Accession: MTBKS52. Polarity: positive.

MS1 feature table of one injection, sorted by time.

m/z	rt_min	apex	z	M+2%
554.567	16.68	4.8e1	-	-
567.559	16.68	3.4e1	-	-
437.346	16.68	3.2e1	-	-
357.271	16.68	4.3e1	-	-
784.587	16.68	3.2e1	-	-
445.316	16.68	2.9e1	-	-
513.527	16.68	1.6e1	-	-
593.586	16.69	4.2e1	-	-
570.490	16.69	2.0e1	-	-
705.536	16.69	2.0e1	-	-
796.642	16.69	1.9e1	-	-
514.541	16.69	1.6e1	-	-
129.995	16.69	1.2e1	-	-
751.719	16.69	1.0e1	-	-
574.525	16.70	3.0e1	-	-
663.480	16.70	2.6e1	-	-
534.511	16.70	2.5e1	-	-
703.695	16.70	2.3e1	-	-
765.562	16.70	1.2e1	-	-
676.665	16.71	3.8e1	-	-
265.969	16.71	1.2e1	-	-
672.639	16.72	3.9e1	-	-
654.598	16.72	2.4e1	-	-
533.476	16.72	2.1e1	-	-
112.086	16.72	2.0e1	-	-
559.500	16.72	1.9e1	-	-
338.348	16.73	4.7e1	1	-
628.574	16.73	4.1e1	-	-
616.584	16.73	4.0e1	-	-
273.170	16.73	2.5e1	-	-
665.472	16.73	1.7e1	-	-
660.638	16.73	4.9e1	-	-
636.645	16.73	4.8e1	-	-
182.194	16.73	4.7e1	-	-
573.516	16.73	2.8e1	-	-
547.490	16.73	2.7e1	-	-
571.494	16.73	2.7e1	-	-
520.478	16.73	2.3e1	-	-
670.605	16.73	2.2e1	-	-
720.733	16.73	2.0e1	-	-
